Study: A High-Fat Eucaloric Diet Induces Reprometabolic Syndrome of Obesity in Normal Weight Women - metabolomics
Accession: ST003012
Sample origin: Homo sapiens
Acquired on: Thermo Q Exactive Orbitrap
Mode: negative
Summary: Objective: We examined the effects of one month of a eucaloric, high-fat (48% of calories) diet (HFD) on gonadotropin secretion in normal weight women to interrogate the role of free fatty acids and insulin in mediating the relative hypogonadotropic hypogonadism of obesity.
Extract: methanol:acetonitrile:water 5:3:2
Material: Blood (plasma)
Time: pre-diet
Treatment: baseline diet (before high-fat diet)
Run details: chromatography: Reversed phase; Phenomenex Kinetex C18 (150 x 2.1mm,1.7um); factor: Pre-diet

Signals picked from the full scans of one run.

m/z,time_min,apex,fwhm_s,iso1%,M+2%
92.973,0.74,1.9e4,28,-,-
180.965,0.74,1.7e4,17,-,-
213.879,0.74,1.7e4,7,-,-
116.920,0.74,1.4e4,8,-,-
122.966,0.74,1.2e4,13,-,-
173.081,0.74,1.2e4,5,-,-
276.932,0.74,1.0e4,2,-,-
176.043,0.74,7.3e4,9,-,-
186.973,0.74,3.9e4,6,-,-
96.983,0.74,3.5e4,44,-,-
118.941,0.74,3.1e4,44,-,-
168.910,0.74,2.4e4,18,-,-
152.970,0.74,2.1e4,7,-,-
134.959,0.74,2.1e4,8,-,-
217.854,0.74,1.4e4,6,-,-
216.853,0.75,6.8e4,7,-,-
111.044,0.75,1.2e4,10,-,-
127.977,0.75,1.1e4,18,-,-
125.054,0.75,9.2e3,3,-,-
76.969,0.76,2.3e5,45,-,-
195.905,0.76,1.9e5,15,8,-
96.976,0.76,1.1e5,2,-,-
210.921,0.76,1.9e4,16,-,-
129.018,0.76,1.8e4,5,-,-
273.891,0.76,1.7e4,8,-,-
77.968,0.76,1.3e4,41,-,-
210.901,0.76,1.3e4,5,-,-
170.905,0.76,1.1e4,4,-,-
82.016,0.76,1.0e4,4,-,-
114.038,0.76,9.3e3,2,-,-
132.922,0.77,1.1e5,19,-,-
192.911,0.77,6.1e4,16,-,-
196.902,0.77,3.5e4,6,-,-
222.976,0.77,2.5e4,17,-,-
94.976,0.77,2.0e4,7,-,-
196.895,0.77,1.6e4,10,-,-
166.957,0.77,1.2e4,5,-,-
368.986,0.77,9.7e3,4,-,-
294.831,0.77,1.7e4,15,-,-
133.922,0.77,1.2e4,14,-,-
96.976,0.78,1.1e5,5,-,-
176.894,0.78,1.1e4,5,-,-
226.075,0.81,3.5e4,8,-,-
116.923,0.81,2.7e4,7,-,-
184.967,0.81,1.0e4,5,-,-
236.992,0.81,9.7e3,6,-,-
202.987,0.81,8.4e3,14,-,-
170.079,0.82,2.4e4,6,-,-
145.051,0.82,1.6e4,7,-,-
95.979,0.85,1.9e5,45,-,-
94.982,0.85,2.5e4,11,-,-
461.965,0.85,2.5e4,17,-,-
161.011,0.85,2.0e4,14,-,-
83.026,0.85,1.3e4,6,-,-
186.876,0.85,1.1e4,5,-,-
465.971,0.85,1.0e4,5,-,-
142.019,0.85,9.3e3,6,-,-
196.885,0.86,1.5e4,40,-,-
239.871,0.87,2.7e4,43,-,-
196.905,0.87,2.0e4,30,-,-
130.093,0.87,1.1e4,4,-,-
178.902,0.87,1.0e4,12,-,-
174.946,0.88,8.4e4,30,-,-
152.938,0.88,6.3e4,31,-,-
240.871,0.88,6.0e4,44,-,-
237.871,0.88,3.9e4,44,-,-
208.961,0.88,2.5e4,26,-,-
154.935,0.88,2.4e4,43,-,-
210.931,0.88,2.1e4,37,-,-
230.916,0.88,1.9e4,26,-,-
236.971,0.88,1.5e4,40,-,-
186.113,0.88,1.3e4,7,-,-
214.939,0.88,1.2e4,22,-,-
272.861,0.88,1.1e4,10,-,-
192.077,0.88,9.1e3,5,-,-
159.102,0.88,8.9e3,4,-,-
131.081,0.88,8.9e3,2,-,-
130.956,0.89,4.6e4,29,-,-
156.004,0.89,2.7e4,50,-,-
116.933,0.89,1.3e4,41,-,-
141.985,0.89,4.7e4,37,-,-
116.923,0.89,2.7e4,7,-,-
236.870,0.89,2.6e4,43,-,-
171.040,0.89,2.3e4,38,-,-
158.978,0.89,1.8e4,26,-,-
158.056,0.89,1.0e4,5,-,-
187.072,0.89,9.5e3,5,-,-
137.966,0.90,8.4e3,4,-,-
238.870,0.92,4.6e4,44,-,-
212.002,0.92,4.3e4,7,-,-
234.872,0.92,3.6e4,45,-,-
132.953,0.92,1.8e4,31,-,-
207.105,0.92,1.1e4,5,-,-
188.971,0.92,1.0e4,21,-,-
195.939,0.92,1.0e4,4,-,-
276.879,0.92,1.0e4,5,-,-
165.836,0.92,1.0e4,9,-,-
199.170,0.92,9.6e3,15,-,-
163.839,0.93,9.7e3,11,-,-
116.923,0.93,3.0e4,8,-,-
172.949,0.93,1.1e4,18,-,-
207.942,0.94,1.9e4,35,-,-
145.051,0.94,1.9e4,8,-,-
162.934,0.94,1.1e4,31,-,-
153.913,0.94,8.8e3,5,-,-
181.073,0.94,8.4e3,5,-,-
155.946,0.95,2.3e4,41,-,-
174.055,0.95,2.0e4,7,-,-
147.040,0.95,9.7e3,17,-,-
188.939,0.96,1.0e4,18,-,-
122.032,0.96,1.1e4,18,-,-
204.066,0.96,1.1e4,4,-,-
116.923,0.97,3.0e4,11,-,-
221.958,0.97,2.6e4,45,-,-
160.938,0.97,2.3e4,43,-,-
115.002,0.97,1.7e4,12,-,-
146.922,0.97,1.1e4,9,-,-
165.018,0.97,1.1e4,38,-,-
210.913,0.97,8.8e3,6,-,-
131.081,0.97,8.8e3,6,-,-
153.018,0.98,2.7e4,6,-,-
118.013,0.98,2.3e4,38,-,-
163.952,0.98,2.0e4,41,-,-
202.051,0.98,1.2e4,5,-,-
111.044,0.98,1.0e4,18,-,-
142.014,0.98,9.8e3,13,-,-
86.006,0.98,9.6e3,3,-,-
199.919,0.98,9.6e3,3,-,-
123.008,0.98,9.5e3,3,-,-
90.008,0.99,2.3e4,14,-,-
131.035,0.99,1.3e4,15,-,-
80.000,0.99,1.3e4,3,-,-
116.923,1.02,2.8e4,9,-,-
140.034,1.02,1.9e4,37,-,-
159.102,1.02,9.8e3,9,-,-
194.057,1.03,2.0e4,44,-,-
157.025,1.03,1.5e4,36,-,-
144.974,1.03,1.2e4,9,-,-
196.072,1.03,1.1e4,32,-,-
158.045,1.03,9.7e3,8,-,-
100.998,1.03,1.4e5,2,-,-
97.003,1.03,4.8e4,39,-,-
235.974,1.03,2.8e4,47,-,-
94.003,1.03,2.7e4,21,-,-
109.003,1.03,2.4e4,39,-,-
66.008,1.03,2.4e4,47,-,-
99.990,1.03,1.9e4,8,-,-
126.038,1.03,1.5e4,35,-,-
184.072,1.03,1.3e4,42,-,-
112.986,1.04,1.1e4,7,-,-
190.062,1.05,1.0e4,2,-,-
208.934,1.06,4.4e4,37,-,-
203.001,1.06,3.7e4,8,-,-
159.040,1.06,2.3e4,38,-,-
113.071,1.06,1.9e4,20,-,-
136.014,1.06,1.8e4,38,-,-
211.919,1.06,1.4e4,39,-,-
222.955,1.06,1.3e4,37,-,-
147.067,1.06,1.2e4,35,-,-
278.930,1.06,1.1e4,6,-,-
243.909,1.06,4.6e4,35,-,-
170.056,1.06,3.2e4,37,-,-
94.976,1.06,2.6e4,16,-,-
206.944,1.06,1.9e4,39,-,-
167.057,1.06,1.6e4,40,-,-
187.062,1.06,1.4e4,13,-,-
123.038,1.06,1.3e4,39,-,-
187.874,1.06,1.3e4,16,-,-
145.032,1.06,1.1e4,30,-,-
193.926,1.06,1.1e4,13,-,-
207.052,1.06,1.0e4,26,-,-
234.920,1.07,2.8e4,32,-,-
167.046,1.07,1.9e4,38,-,-
180.077,1.07,1.2e4,21,-,-
112.022,1.07,9.4e3,3,-,-
199.919,1.07,8.4e3,3,-,-
200.067,1.07,8.4e3,9,-,-
165.041,1.08,5.2e4,12,-,-
180.041,1.08,2.1e4,38,-,-
147.044,1.08,1.9e4,14,-,-
165.074,1.09,9.2e4,14,-,-
124.014,1.09,3.3e4,40,-,-
142.025,1.09,2.3e4,42,-,-
121.051,1.09,2.1e4,28,-,-
275.881,1.09,1.6e4,33,-,-
131.035,1.09,1.6e4,7,-,-
87.027,1.09,1.5e4,44,-,-
80.000,1.09,1.2e4,9,-,-
166.025,1.09,1.2e4,34,-,-
141.091,1.09,1.2e4,37,-,-
105.029,1.09,1.0e4,20,-,-
208.072,1.09,9.9e3,4,-,-
192.077,1.09,9.5e3,10,-,-
135.066,1.09,8.9e3,13,-,-
116.042,1.09,8.4e3,4,-,-
144.040,1.09,1.7e4,41,-,-
181.072,1.09,1.1e4,22,-,-
214.072,1.09,1.1e4,14,-,-
274.897,1.09,8.6e3,9,-,-
162.030,1.11,1.6e4,38,-,-
109.014,1.11,1.3e4,31,-,-
125.054,1.11,1.2e4,37,-,-
183.052,1.11,9.2e3,6,-,-
92.024,1.12,3.6e5,28,4,-
96.976,1.12,1.3e5,18,-,-
90.018,1.12,7.6e4,38,-,-
232.979,1.12,6.5e4,41,-,-
117.066,1.12,5.6e4,39,-,-
257.925,1.12,3.7e4,40,-,-
126.018,1.12,3.6e4,41,-,-
117.029,1.12,3.6e4,39,-,-
142.982,1.12,3.0e4,36,-,-
168.041,1.12,2.9e4,39,-,-
139.014,1.12,2.8e4,38,-,-
107.035,1.12,2.8e4,27,-,-
107.043,1.12,2.7e4,42,-,-
232.059,1.12,2.7e4,14,-,-
114.030,1.12,2.7e4,36,-,-
84.021,1.12,2.2e4,44,-,-
99.027,1.12,2.1e4,41,-,-
204.063,1.12,2.0e4,10,-,-
133.051,1.12,2.0e4,40,-,-
115.002,1.12,1.7e4,14,-,-
132.019,1.12,1.5e4,12,-,-
123.030,1.12,1.4e4,37,-,-
121.003,1.12,1.4e4,38,-,-
108.027,1.12,1.4e4,38,-,-
89.013,1.12,1.3e4,36,-,-
186.051,1.12,1.3e4,28,-,-
147.030,1.12,1.2e4,29,-,-
153.041,1.12,1.2e4,14,-,-
158.056,1.12,1.1e4,29,-,-
169.025,1.12,1.1e4,33,-,-
207.077,1.12,1.1e4,14,-,-
198.901,1.12,1.1e4,27,-,-
169.086,1.12,1.1e4,21,-,-
221.068,1.12,9.9e3,20,-,-
196.910,1.12,8.6e3,12,-,-
156.040,1.13,3.1e4,38,-,-
116.931,1.13,2.8e4,25,-,-
149.035,1.13,1.9e4,39,-,-
189.077,1.13,1.2e4,36,-,-
207.105,1.13,1.1e4,23,-,-
124.003,1.13,1.1e4,19,-,-
124.998,1.13,1.0e4,20,-,-
86.006,1.13,8.7e3,5,-,-
131.035,1.13,1.6e4,6,-,-
177.041,1.13,1.4e4,38,-,-
165.030,1.13,1.1e4,9,-,-
199.170,1.13,9.1e3,13,-,-
122.974,1.14,3.3e4,46,-,-
260.060,1.14,1.6e4,13,-,-
125.023,1.14,9.6e3,6,-,-
134.071,1.14,9.2e3,5,-,-
157.051,1.16,1.3e4,39,-,-
172.949,1.16,1.0e4,2,-,-
146.922,1.17,1.1e4,21,-,-
112.014,1.18,2.2e4,45,-,-
83.000,1.18,1.5e4,41,-,-
85.998,1.18,1.3e4,34,-,-
128.009,1.18,1.2e4,27,-,-
147.040,1.18,9.8e3,12,-,-
173.081,1.18,9.0e3,17,-,-
143.034,1.18,8.5e3,14,-,-
166.957,1.18,8.4e3,3,-,-
159.067,1.19,1.1e4,29,-,-
210.900,1.19,8.7e3,6,-,-
92.964,1.20,1.1e4,31,-,-
193.926,1.20,1.0e4,17,-,-
274.897,1.21,1.1e4,13,-,-
185.154,1.21,1.1e4,37,-,-
165.030,1.21,9.8e3,12,-,-
112.022,1.21,9.3e3,16,-,-
92.926,1.21,8.8e3,7,-,-
214.939,1.21,8.6e3,5,-,-
189.002,1.22,1.9e4,16,-,-
145.024,1.24,1.6e4,38,-,-
131.035,1.24,1.5e4,5,-,-
142.989,1.24,1.3e4,38,-,-
100.022,1.24,1.3e4,32,-,-
151.014,1.24,9.4e3,19,-,-
222.976,1.24,9.0e3,3,-,-
292.946,1.24,8.6e3,9,-,-
187.006,1.25,3.9e5,15,8,-
310.903,1.25,2.7e4,35,-,-
149.936,1.25,1.4e4,34,-,-
271.941,1.25,1.4e4,41,-,-
229.930,1.25,1.1e4,5,-,-
142.013,1.25,9.5e3,4,-,-
199.919,1.25,8.9e3,15,-,-
288.899,1.25,1.3e4,39,-,-
157.005,1.26,1.6e4,44,-,-
200.952,1.26,9.2e3,14,-,-
196.936,1.26,8.9e3,5,-,-
242.911,1.27,1.2e4,36,-,-
171.066,1.29,1.0e4,25,-,-
155.056,1.29,9.7e3,4,-,-
106.013,1.29,2.2e4,38,-,-
172.965,1.29,1.2e4,9,-,-
85.003,1.30,3.6e5,32,-,-
88.003,1.30,7.9e4,39,-,-
115.014,1.30,5.9e4,40,-,-
112.003,1.30,4.5e4,36,-,-
130.013,1.30,2.7e4,36,-,-
154.025,1.30,1.7e4,38,-,-
131.035,1.30,1.6e4,7,-,-
136.936,1.30,1.5e4,39,-,-
197.903,1.31,2.9e4,34,-,-
138.018,1.31,1.4e4,38,-,-
172.964,1.31,1.2e4,8,-,-
247.886,1.31,1.1e4,31,-,-
184.915,1.31,1.0e4,6,-,-
134.896,1.33,1.0e4,11,-,-
141.988,1.33,9.4e3,6,-,-
175.953,1.33,9.0e3,7,-,-
96.976,1.33,1.2e5,16,-,-
118.931,1.33,4.0e4,46,-,-
110.974,1.33,2.3e4,36,-,-
177.967,1.33,2.1e4,44,-,-
125.071,1.33,1.1e4,6,-,-
133.922,1.33,1.1e4,9,-,-
149.060,1.33,1.0e4,8,-,-
78.965,1.33,9.5e3,17,-,-
128.958,1.33,9.2e3,8,-,-
176.075,1.33,8.6e3,6,-,-
199.170,1.33,8.5e3,4,-,-
176.949,1.34,9.1e3,9,-,-
183.040,1.34,8.5e3,2,-,-
94.982,1.35,2.5e4,4,-,-
219.963,1.35,1.2e4,37,-,-
185.118,1.35,1.2e4,21,-,-
210.900,1.35,1.0e4,4,-,-
154.946,1.36,2.5e5,40,-,-
114.933,1.36,2.3e5,46,-,-
173.957,1.36,2.0e5,41,13,-
174.954,1.36,1.5e5,41,-,-
272.884,1.36,6.3e4,34,-,-
220.960,1.36,3.5e4,44,-,-
158.938,1.36,3.1e4,41,-,-
169.908,1.36,2.8e4,40,-,-
242.873,1.36,2.6e4,43,-,-
156.943,1.36,1.8e4,37,-,-
246.888,1.36,1.7e4,18,-,-
273.883,1.36,1.6e4,25,-,-
215.914,1.36,1.4e4,36,-,-
292.892,1.36,1.4e4,36,-,-
290.894,1.36,1.1e4,31,-,-
229.930,1.36,1.1e4,4,-,-
161.913,1.36,1.1e4,16,-,-
217.854,1.36,9.5e3,4,-,-
123.008,1.36,9.3e3,4,-,-
150.001,1.36,8.7e3,16,-,-
147.040,1.36,8.6e3,5,-,-
350.861,1.36,8.6e3,2,-,-
278.930,1.36,8.6e3,2,-,-
118.926,1.37,1.3e5,46,-,-
198.052,1.37,1.1e4,36,-,-
125.023,1.37,9.9e3,7,-,-
256.846,1.37,9.0e3,3,-,-
158.045,1.37,8.4e3,7,-,-
219.077,1.39,1.3e4,7,-,-
314.928,1.39,1.2e4,33,-,-
194.939,1.40,1.2e5,35,-,-
195.939,1.40,1.2e4,25,-,-
157.954,1.40,8.9e3,3,-,-
156.954,1.41,1.7e5,3,-,-
254.961,1.41,6.2e4,13,-,-
178.962,1.41,5.7e4,9,-,-
156.920,1.41,5.5e4,16,-,-
198.965,1.41,5.4e4,4,-,-
200.944,1.41,5.4e4,4,-,-
180.925,1.41,4.0e4,3,-,-
234.932,1.41,3.5e4,3,-,-
166.957,1.41,3.3e4,3,-,-
138.909,1.41,3.2e4,13,-,-
174.920,1.41,2.5e4,3,-,-
300.912,1.41,2.4e4,8,-,-
254.907,1.41,2.1e4,23,-,-
244.875,1.41,1.7e4,3,-,-
164.977,1.41,1.6e4,4,-,-
136.969,1.41,1.6e4,8,-,-
276.943,1.41,1.5e4,2,-,-
242.942,1.41,1.2e4,4,-,-
80.000,1.41,1.1e4,10,-,-
162.959,1.41,2.6e5,3,-,-
100.984,1.41,1.5e5,6,-,-
228.932,1.41,1.3e5,3,-,-
240.945,1.41,1.3e5,5,-,-
188.939,1.41,1.0e5,3,-,-
204.970,1.41,7.6e4,3,-,-
122.966,1.41,4.4e4,3,-,-
178.902,1.41,3.9e4,3,-,-
222.927,1.41,3.9e4,3,-,-
294.904,1.41,3.5e4,2,-,-
270.943,1.41,3.2e4,3,-,-
144.922,1.41,2.8e4,37,-,-
116.961,1.41,2.0e4,21,-,-
268.925,1.41,1.8e4,2,-,-
334.897,1.41,1.7e4,2,-,-
182.923,1.41,1.6e4,2,-,-
